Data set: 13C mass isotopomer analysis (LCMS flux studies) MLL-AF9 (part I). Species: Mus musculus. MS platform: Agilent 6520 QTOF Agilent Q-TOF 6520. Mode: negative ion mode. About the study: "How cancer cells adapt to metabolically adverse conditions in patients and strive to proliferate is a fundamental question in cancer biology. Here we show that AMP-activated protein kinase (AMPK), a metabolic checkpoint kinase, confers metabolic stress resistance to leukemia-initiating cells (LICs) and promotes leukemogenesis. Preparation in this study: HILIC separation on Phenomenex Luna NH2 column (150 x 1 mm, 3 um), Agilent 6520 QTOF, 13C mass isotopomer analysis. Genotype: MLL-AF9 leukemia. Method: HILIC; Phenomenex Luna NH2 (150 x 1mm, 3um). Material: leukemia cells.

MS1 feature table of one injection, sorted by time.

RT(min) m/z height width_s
5.84 718.527 1.5e3 18
5.86 690.521 2.3e3 44
5.86 661.556 2.3e3 45
5.86 733.549 2.0e3 53
5.86 647.468 1.6e3 83
5.86 805.982 1.2e3 10
5.88 660.574 3.7e3 46
5.88 662.589 1.7e3 53
5.88 261.057 1.5e3 62
5.89 712.492 3.2e3 73
5.89 702.543 2.0e3 61
5.89 662.577 1.3e3 6
5.91 289.058 1.8e3 39
5.91 829.285 1.5e3 214
5.94 579.078 1.6e3 56
5.96 713.498 1.7e3 71
5.96 800.526 1.3e3 7
5.98 74.024 1.5e3 37
5.98 407.162 1.2e3 9
6.01 744.532 1.9e3 17
6.01 688.564 1.5e3 7
6.03 559.469 1.9e3 44
6.03 395.277 1.9e3 10
6.03 345.097 1.5e3 8
6.04 717.522 3.7e3 51
6.06 799.540 1.5e3 21
6.06 667.607 1.3e3 9
6.06 707.526 1.3e3 30
6.08 515.277 1.3e3 54
6.09 558.465 4.7e3 48
6.09 670.611 3.7e3 70
6.09 560.464 2.2e3 38
6.11 824.478 2.9e3 24
6.13 677.546 1.8e3 133
6.16 389.305 1.6e3 38
6.16 748.534 1.4e3 21
6.18 840.571 5.8e3 57
6.18 271.099 2.6e3 69
6.18 395.274 1.9e3 87
6.18 394.280 1.2e3 78
6.19 762.536 2.4e3 25
6.19 687.586 2.3e3 9
6.23 820.550 2.3e3 41
6.23 369.238 1.8e3 24
6.24 824.480 2.9e3 32
6.28 661.563 1.8e3 39
6.28 662.594 1.3e3 12
6.29 825.490 1.4e3 39
6.29 517.148 1.4e3 79
6.31 743.531 3.4e3 16
6.31 841.575 3.1e3 60
6.33 826.501 2.3e3 18
6.34 590.484 1.2e3 65
6.38 687.595 2.0e3 10
6.39 824.488 2.6e3 9
6.41 466.173 2.9e3 17
6.41 866.587 2.2e3 59
6.41 869.185 2.1e3 76
6.44 235.180 2.3e3 51
6.44 610.486 1.5e3 52
6.46 688.608 1.2e3 93
6.48 321.074 2.4e3 89
6.48 662.593 1.4e3 27
6.51 227.200 1.3e3 25
6.54 305.048 4.2e3 47
6.54 867.589 1.5e3 46
6.59 277.119 1.4e3 16
6.59 467.170 1.4e3 8
6.61 871.555 1.5e3 21
6.61 270.083 1.4e3 37
6.64 271.097 4.1e3 63
6.64 128.034 2.4e3 55
6.64 289.058 1.9e3 58
6.64 826.517 1.9e3 10
6.66 867.186 2.2e3 76
6.66 388.828 1.4e3 85
6.68 843.564 3.6e3 15
6.68 239.059 1.6e3 60
6.69 850.501 2.5e3 32
6.69 870.184 1.4e3 66
6.69 797.540 1.4e3 51
6.71 525.143 2.0e3 63
6.73 359.116 3.0e3 68
6.73 692.652 2.2e3 77
6.73 588.476 1.9e3 76
6.74 852.503 2.4e3 44
6.76 172.097 3.7e3 12
6.76 345.106 2.0e3 8
6.76 223.027 2.0e3 62
6.76 176.042 1.7e3 20
6.78 304.054 1.7e3 54
6.78 289.054 1.5e3 10
6.78 749.546 1.3e3 9
6.79 845.575 2.3e3 28
6.79 146.081 2.3e3 35
6.79 826.534 1.9e3 15
6.79 235.107 1.3e3 12
6.81 207.068 4.0e3 230
6.81 479.173 2.9e3 74
6.81 391.287 1.9e3 114
